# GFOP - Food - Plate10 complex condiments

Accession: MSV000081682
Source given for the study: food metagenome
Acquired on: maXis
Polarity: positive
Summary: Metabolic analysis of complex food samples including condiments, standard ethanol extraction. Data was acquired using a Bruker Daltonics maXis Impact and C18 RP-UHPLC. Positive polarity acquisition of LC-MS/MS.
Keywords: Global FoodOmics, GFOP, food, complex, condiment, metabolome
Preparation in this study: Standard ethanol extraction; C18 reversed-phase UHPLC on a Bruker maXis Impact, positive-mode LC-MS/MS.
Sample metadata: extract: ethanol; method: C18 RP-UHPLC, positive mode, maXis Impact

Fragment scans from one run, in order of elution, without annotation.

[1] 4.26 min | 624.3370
[455.9931,21];
[476.0001,25];
[477.9944,41];
[540.0124,107];
[558.0219,36];
[622.0359,999]

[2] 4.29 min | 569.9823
[70.0652,98];
[120.0822,999];
[121.0848,133];
[129.1030,224];
[141.1039,125];
[169.0988,195];
[186.1261,113];
[199.1102,142];
[217.1365,332];
[219.1518,716];
[220.1543,115];
[227.1052,314];
[240.1351,63];
[245.1308,112];
[247.1472,331];
[326.1753,162];
[462.2401,59];
[473.2464,68]

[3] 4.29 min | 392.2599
[86.0994,101];
[120.0828,999];
[121.0858,99];
[233.1685,185];
[234.1709,42];
[245.1876,76]

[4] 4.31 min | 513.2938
[70.0665,115];
[72.0826,93];
[120.0814,275];
[126.0574,127];
[171.1527,273];
[195.1133,181];
[199.1458,95];
[217.1342,261];
[227.1061,88];
[233.1674,111];
[245.1175,999];
[246.1219,107];
[342.1846,376];
[343.1891,137];
[358.2162,153];
[427.2762,176];
[455.2752,301];
[472.2989,188]

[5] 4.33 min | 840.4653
[136.0773,289];
[147.0742,72];
[163.0397,165];
[185.1691,136];
[213.1621,250];
[217.1373,71];
[244.1321,999];
[245.1316,243];
[376.2260,75];
[473.2850,65];
[530.7883,84];
[555.7885,62];
[652.3577,122];
[652.8514,170];
[733.8806,90];
[734.3864,82];
[816.4514,70];
[840.4661,177]

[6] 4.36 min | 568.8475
[84.0822,117];
[86.0975,161];
[101.0717,112];
[129.1041,202];
[132.1038,138];
[136.0766,999];
[183.1513,253];
[211.1480,169];
[219.1518,126];
[235.1487,162];
[333.0673,141];
[339.2079,486];
[387.2469,158];
[405.2562,427];
[406.2570,108];
[502.3102,256];
[535.7672,231];
[536.2699,174]

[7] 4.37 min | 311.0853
[92.0509,202];
[93.0559,21];
[108.0456,378];
[109.0488,22];
[110.0615,35];
[125.0599,32];
[127.0522,37];
[141.0552,37];
[154.0623,106];
[155.0699,73];
[156.0135,375];
[156.0788,999];
[157.0811,60];
[173.0605,74];
[218.0264,83];
[230.0825,48];
[245.1064,120];
[311.0848,202]

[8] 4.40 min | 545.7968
[101.0726,117];
[120.0821,999];
[132.1020,127];
[183.1500,105];
[188.0971,175];
[191.1196,121];
[202.0950,149];
[272.1380,177];
[279.1748,254];
[293.1645,137];
[307.1636,107];
[371.1937,219];
[375.1879,96];
[403.1821,522];
[404.1825,104];
[406.7128,113];
[457.2148,104];
[500.2349,99]

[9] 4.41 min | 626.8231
[120.0826,57];
[129.1031,52];
[311.0854,156];
[313.0898,46];
[314.1422,112];
[415.9812,43];
[541.0164,78];
[542.0070,43];
[622.9924,64];
[623.0416,483];
[624.0414,999];
[625.0483,129]

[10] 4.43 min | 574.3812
[120.0849,26];
[178.1250,19];
[253.1972,18];
[574.3834,999]

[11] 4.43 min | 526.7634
[120.0829,47];
[127.0407,47];
[164.1071,68];
[412.3295,208];
[413.3239,59];
[430.3351,47];
[526.7643,999]

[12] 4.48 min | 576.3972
[114.0939,24];
[133.1010,18];
[157.1051,31];
[161.1307,19];
[253.1999,68];
[255.2135,55];
[271.2062,32];
[360.1637,24];
[558.3941,53];
[559.3906,24];
[561.4000,28];
[574.3812,122];
[576.3983,999]
